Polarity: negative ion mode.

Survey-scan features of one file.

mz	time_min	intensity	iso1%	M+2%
1078.544	37.46	1.6e7	53	-
1081.555	37.46	8.3e5	24	6
539.275	37.46	7.6e5	-	-
359.521	37.46	3.6e5	48	-
269.640	37.46	3.9e4	-	-
1078.789	37.48	2.2e4	-	-
1078.929	37.48	2.1e4	-	-
1078.214	37.48	1.9e4	168	-
1079.661	37.50	3.0e4	59	-
1080.551	37.52	3.1e6	-	-
1032.542	37.52	6.7e5	-	-
540.278	37.52	1.3e5	-	-
1035.551	37.52	3.6e4	-	-
516.274	37.52	2.3e4	55	-
1122.575	37.55	7.8e4	-	-
1078.439	37.55	4.8e4	60	18
1136.552	37.55	3.3e4	-	-
1078.732	37.55	3.0e4	52	-
1078.298	37.57	2.6e4	-	-
360.190	37.59	5.7e4	-	-
269.891	37.59	2.3e4	-	-
539.777	37.61	3.7e5	-	-
1078.413	37.61	3.2e4	-	-
1130.517	37.64	2.5e4	-	-
1120.560	37.64	2.3e4	-	-
1113.473	37.68	3.2e4	-	-
1078.845	37.70	1.9e4	-	-
1114.469	37.72	6.1e4	57	18
1123.579	37.72	5.4e4	38	-
1140.470	37.72	5.3e4	55	51
1095.539	37.72	3.4e4	66	-
1068.518	37.75	2.4e5	55	-
1252.516	37.77	4.6e5	64	81
1112.469	37.77	6.2e4	-	-
1162.511	37.77	3.0e4	54	-
1070.518	37.81	1.0e5	43	16
1214.527	37.81	7.0e4	58	-
1178.478	37.81	2.4e4	-	-
1146.537	37.84	7.3e5	57	21
1208.509	37.84	7.9e4	55	23
1381.658	37.84	5.5e4	80	30
1136.512	37.86	3.6e4	56	45
573.273	37.86	3.0e4	52	-
1320.504	37.86	2.9e4	65	91
1108.559	37.86	2.7e4	59	-
493.230	37.93	1.3e5	21	-
561.218	37.96	2.3e4	-	-
667.195	37.96	1.9e4	32	47
1145.691	38.05	5.2e4	70	26
1076.531	38.12	6.0e4	55	-
220.959	38.16	1.9e4	-	-
218.962	38.26	3.0e4	-	-
825.247	38.33	1.3e6	39	12
939.244	38.33	1.1e5	44	13
412.625	38.33	5.8e4	40	-
861.227	38.33	4.1e4	35	27
1045.222	38.33	3.7e4	50	74
893.239	38.33	3.2e4	47	11
275.086	38.33	2.9e4	33	-
987.320	38.39	2.3e4	50	15
1048.535	38.49	3.1e5	56	20
1116.527	38.49	5.7e4	58	21
829.223	38.74	2.5e4	39	12
947.286	38.97	3.4e4	49	16
1257.583	39.25	2.6e4	67	24
1048.537	39.44	5.1e4	54	19
523.241	39.85	2.4e4	25	4
967.518	40.13	2.1e4	50	16
1092.562	40.18	1.2e5	57	19
1160.553	40.18	2.1e4	56	20
809.253	40.48	3.5e5	40	12
923.249	40.48	2.0e4	42	14
499.256	40.52	1.9e4	26	4
967.519	40.52	1.8e4	46	15
1062.555	40.56	2.6e4	56	20
348.103	40.74	3.8e4	-	-
282.114	41.38	2.0e4	20	-
529.266	41.84	2.6e4	28	4
312.124	42.32	5.5e4	19	-
358.130	42.32	1.9e4	20	-
1094.542	42.53	6.3e4	56	19
563.234	43.00	2.5e4	28	-
539.250	43.04	1.9e4	33	-
875.329	43.18	5.0e4	42	-
539.250	44.50	2.1e4	30	5
615.267	44.90	3.0e4	29	5
271.061	49.30	5.8e4	15	1
659.396	54.37	4.4e4	-	-
564.332	55.11	3.0e4	-	-
336.057	56.67	1.9e4	-	-
267.066	56.72	2.6e6	17	1
535.139	56.72	1.2e6	36	7
252.043	56.72	2.4e5	15	-
133.533	56.72	1.4e5	-	-
487.035	56.72	1.0e5	27	70
267.570	56.72	6.6e4	-	-
803.212	56.72	6.3e4	55	14
755.108	56.72	6.0e4	42	65
884.248	56.72	3.4e4	61	-
603.127	56.72	2.7e4	24	-
178.381	56.72	2.5e4	28	-
581.145	56.72	2.0e4	-	-
335.053	56.74	1.0e5	-	-
616.176	56.74	6.4e4	32	6
313.072	56.74	5.8e4	24	-
649.132	56.74	5.2e4	40	-
223.040	56.74	2.6e4	-	-
571.116	56.74	2.3e4	47	-
303.043	56.76	2.3e4	-	-
619.424	60.70	2.4e4	38	-
380.977	61.06	1.9e4	7	-
521.277	62.14	2.5e4	29	5
681.300	62.92	1.1e5	33	8
218.962	63.28	2.3e4	-	-
474.264	63.56	2.4e4	23	-
738.513	65.00	2.2e4	43	-
375.295	65.22	2.8e4	19	4
505.283	65.37	3.0e4	26	5
447.240	65.88	2.3e4	24	3
728.527	65.92	3.9e4	43	-
702.512	65.92	2.3e4	-	-
712.497	65.96	2.0e4	43	-
218.963	66.38	2.0e4	-	-
714.511	66.42	5.1e4	-	-
476.280	66.87	1.2e5	24	3
826.566	67.37	2.5e4	52	-
562.317	67.79	2.6e4	28	5
218.962	67.79	1.9e4	-	-
476.280	67.92	6.2e4	24	2
566.349	68.21	3.2e4	26	4
715.515	68.21	2.2e4	-	-
540.333	68.83	3.9e4	27	4
431.245	68.97	6.6e4	26	3
265.148	69.20	2.4e4	10	-
712.541	71.05	2.1e4	42	9
758.547	71.21	4.5e4	48	11
736.497	71.76	2.9e4	-	-
709.369	72.56	3.7e4	36	8
751.379	75.64	3.5e4	38	9
738.511	76.22	2.7e4	-	-
981.585	77.68	3.8e4	57	18
959.601	78.32	1.9e4	54	18
687.580	78.79	6.0e4	52	-
819.530	79.55	9.3e4	50	15
833.360	82.42	5.0e4	41	67
1041.642	82.42	4.0e4	67	-
668.253	82.42	3.7e4	-	-
1178.434	82.42	3.0e4	56	-
1049.293	82.42	3.0e4	48	77
710.264	82.42	2.4e4	30	-
590.054	82.42	2.4e4	28	62
728.274	82.42	1.8e4	-	-
